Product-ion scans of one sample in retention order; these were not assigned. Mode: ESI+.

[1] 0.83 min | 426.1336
107.0500,188  143.0618,108  160.0432,595  189.0691,999  190.0716,118
255.0444,122  305.0959,116  323.1058,600  324.1088,108  349.0852,430

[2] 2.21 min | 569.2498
160.0427,999  162.0528,108  190.0506,72  283.0771,107  293.0587,187
294.0424,158  311.0707,236  349.0837,380  350.0871,149  470.1055,135

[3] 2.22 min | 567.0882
122.0265,111  160.0425,999  162.0540,165  177.0319,66  190.0510,85
293.0570,168  294.0434,192  311.0708,249  349.0851,339  470.1053,121

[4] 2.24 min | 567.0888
114.0366,79  122.0262,80  160.0424,999  162.0540,119  293.0577,158
294.0418,120  311.0698,231  349.0861,399  350.0871,103  470.1039,103

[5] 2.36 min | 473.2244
116.0701,92  195.0763,514  196.0795,85  223.0714,999  224.0739,114
294.1470,144  317.1212,44  322.1403,90  327.1175,76  345.1315,73

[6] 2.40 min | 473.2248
116.0704,103  195.0770,460  196.0792,77  213.0892,58  223.0719,999
224.0740,162  232.1469,42  294.1439,124  322.1385,89  408.1520,47

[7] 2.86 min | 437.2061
70.0659,52  116.0703,197  155.0793,58  195.0777,855  196.0797,147
223.0717,999  224.0763,196  294.1423,54  322.1431,44

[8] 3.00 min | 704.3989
116.0714,188  345.1927,257  373.1875,613  444.2604,567  445.2698,204
472.2564,999  473.2611,345  571.3256,396  572.3227,188  589.3408,177

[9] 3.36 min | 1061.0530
70.0657,69  86.0963,41  110.0720,45  159.0914,80  187.1077,999
188.1100,109  204.0858,41  1061.0470,109

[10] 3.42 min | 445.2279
184.0906,598  185.0967,334  188.1078,131  201.1166,73  202.1226,103
216.1382,999  217.1422,196  342.1658,101  401.2375,186  402.2387,76

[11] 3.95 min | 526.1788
214.9523,58  369.1754,117  384.0188,64  387.1801,130  424.9813,64
485.1509,461  486.1548,140  503.1624,999  504.1647,236  505.1608,72

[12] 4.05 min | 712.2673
409.2344,23  534.2496,59  550.2161,418  551.2181,130  552.2184,37
568.2280,61  569.2299,24  712.2680,999

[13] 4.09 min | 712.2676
255.0668,70  409.2367,43  410.2398,28  534.2498,145  535.2575,61
550.2168,550  551.2195,185  552.2194,67  568.2294,83  712.2692,999

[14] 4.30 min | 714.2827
411.2506,16  534.2197,13  536.2651,40  537.2675,14  552.2329,73
553.2336,21  573.3047,19  698.3180,75  699.3172,24  714.2834,999

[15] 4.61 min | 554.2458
500.2157,18  501.2216,5  518.2235,21  519.2250,6  536.2364,104
537.2407,32  538.2399,11  554.2464,999

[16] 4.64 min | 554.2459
500.2156,14  518.2267,25  519.2308,6  536.2362,107  537.2393,34
538.2448,9  554.2462,999

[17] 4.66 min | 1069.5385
462.2678,423  500.2147,952  538.2806,999  554.2466,843  560.2645,415
961.4761,524  1033.5159,497  1034.5214,344  1051.5245,577  1052.5293,370

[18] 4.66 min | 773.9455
319.2401,78  337.2544,299  338.2572,75  462.2676,999  463.2721,320
464.2688,101  480.2776,227  481.2787,87  498.2875,142  554.2452,144

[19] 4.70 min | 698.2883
518.2274,35  519.2312,9  536.2369,70  537.2402,26  538.2390,6
578.2463,11  682.3233,5  698.2883,999

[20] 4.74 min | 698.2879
261.1009,47  536.2344,124  537.2311,43  698.2923,999

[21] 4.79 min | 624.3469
477.9902,43  540.0066,118  622.0284,999

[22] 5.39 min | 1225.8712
355.2642,594  356.2675,150  373.2746,999  374.2778,260  391.2849,73
799.5729,59  817.5819,205  818.5867,107

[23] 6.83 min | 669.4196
622.0284,68  623.0334,16  669.4186,999

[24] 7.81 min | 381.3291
111.0372,165  127.0321,114  129.0459,281  130.0489,54  131.0263,58
145.0425,139  363.3175,188  364.3183,54  365.3017,115  381.3296,999

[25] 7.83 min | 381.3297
95.0076,74  111.0378,136  127.0320,73  129.0479,269  131.0276,64
143.0803,44  145.0428,179  363.3190,133  365.2963,122  381.3304,999

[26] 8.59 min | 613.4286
255.2364,67  283.2625,65  610.5715,58  611.5748,50  613.4302,999

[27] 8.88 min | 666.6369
137.0072,87  283.2618,102  309.2834,64  311.2949,999  312.2997,127
391.3055,100  664.6544,55  666.6384,293

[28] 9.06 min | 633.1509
223.0638,33  225.0639,36  283.2656,30  287.0036,29  301.0603,32
355.0722,61  356.0699,50  357.0662,91  358.0692,33  633.1498,999

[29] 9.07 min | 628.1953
223.0633,447  266.9988,145  281.0524,210  285.0100,303  299.0613,374
355.0695,999  356.0710,314  357.0664,175  359.0288,160  371.1008,210

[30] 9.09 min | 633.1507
223.0634,47  224.0659,31  225.0531,43  287.0097,49  301.0605,38
355.0728,40  356.0685,51  357.0657,114  358.0739,33  633.1477,999

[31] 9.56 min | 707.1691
223.0636,28  299.0585,27  300.0635,27  355.0667,41  356.0701,41
357.0670,68  358.0689,23  360.0283,29  361.0265,29  707.1678,999

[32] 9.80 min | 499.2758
437.1908,42  497.3843,94  499.2717,999

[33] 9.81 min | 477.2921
147.1169,101  253.0422,999  254.0471,149  271.0514,71  309.1027,536
310.1066,94  365.1661,263  366.1681,63  421.2322,70  461.2594,150

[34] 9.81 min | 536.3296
253.0420,774  281.2955,169  282.2794,981  283.2831,138  299.3047,168
309.1045,863  365.1665,999  366.1717,229  421.2363,186  499.2723,290

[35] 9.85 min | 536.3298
253.0425,174  281.2959,137  282.2790,999  283.2835,169  299.3063,223
309.1063,221  318.7923,110  363.7907,92  365.1657,420  426.8020,101

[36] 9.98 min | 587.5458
558.0161,101  559.0187,34  585.4685,55  587.5510,999

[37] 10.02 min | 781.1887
223.0638,52  285.0095,44  286.0102,34  299.0626,55  300.0601,48
355.0702,132  356.0714,74  357.0693,104  361.0270,47  781.1874,999

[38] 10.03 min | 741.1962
147.0646,223  149.0446,352  225.0424,255  239.0937,237  281.0503,548
299.0619,999  341.0181,257  355.0677,209  359.0278,477  415.0345,256

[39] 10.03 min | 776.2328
223.0636,233  281.0524,170  285.0092,188  299.0616,390  355.0696,999
356.0713,360  357.0697,169  359.0287,263  371.0991,289  429.0879,214

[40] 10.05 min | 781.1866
225.0460,113  285.0085,69  299.0591,79  300.0632,79  355.0678,120
356.0712,170  357.0711,154  359.0305,58  429.0884,68  781.1863,999

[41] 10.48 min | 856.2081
301.0612,125  355.0694,311  356.0712,297  357.0692,274  358.0686,138
359.0323,131  360.0287,98  361.0244,98  371.1009,103  856.2059,999

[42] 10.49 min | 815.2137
149.0439,173  221.0817,260  239.0947,419  281.0518,240  299.0598,515
341.0166,164  355.0700,999  356.0711,439  359.0290,275  415.0375,197

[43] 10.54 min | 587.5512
180.8750,40  558.0128,151  585.4723,60  586.0453,70  587.5482,999

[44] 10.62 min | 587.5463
190.9026,74  475.9937,59  558.0140,323  585.4890,51  587.5450,999

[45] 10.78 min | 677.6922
138.1296,105  166.1232,369  184.1344,402  242.2857,194  270.3170,358
407.3989,214  408.3814,155  435.4373,197  436.4240,190  677.6929,999

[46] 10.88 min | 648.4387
337.1111,49  588.5468,38  648.4427,999

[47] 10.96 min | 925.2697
285.0094,169  299.0627,233  341.0183,182  355.0705,999  356.0704,320
357.0682,236  359.0274,314  371.1010,365  429.0900,302  922.0142,200

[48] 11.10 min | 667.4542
107.9668,44  190.9057,43  311.2941,226  467.3079,48  667.4554,999

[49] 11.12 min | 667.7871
311.2950,151  312.2963,42  667.7883,999

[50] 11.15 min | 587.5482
80.9489,46  587.5466,999

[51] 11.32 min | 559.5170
557.4434,66  559.5145,999

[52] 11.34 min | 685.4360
685.4363,999

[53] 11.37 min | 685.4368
685.1675,6  685.3176,12  685.4362,999

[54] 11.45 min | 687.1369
685.4374,464  687.1349,999

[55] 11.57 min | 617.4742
540.0031,88  559.5176,999  560.5233,319  561.5282,68  615.5752,71

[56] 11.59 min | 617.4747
540.0046,61  559.5162,999  560.5212,322  561.5240,56  615.5817,70

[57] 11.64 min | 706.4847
226.9511,75  270.3153,245  436.4273,67  706.4805,999

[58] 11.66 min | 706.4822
184.1308,54  270.3138,72  435.4336,54  436.4294,40  703.4788,47
706.4825,999

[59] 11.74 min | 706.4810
80.9476,18  206.8923,20  216.9174,27  371.2472,23  496.3309,24
706.4818,999

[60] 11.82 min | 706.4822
237.1095,15  401.2385,16  703.5835,19  706.4835,999

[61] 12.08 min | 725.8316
80.9491,40  208.8927,35  216.9211,159  226.9575,59  685.4384,71
725.8293,999

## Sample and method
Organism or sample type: Acinonyx jubatus
Instrument: maXis
Method: C18 UHPLC, maXis Q-TOF, positive mode
Treatment: beef-only diet
Material: feces
Extract: 50% methanol
Dataset: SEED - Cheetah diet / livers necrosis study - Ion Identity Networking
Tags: cheetah, liver, diet, food, fecal
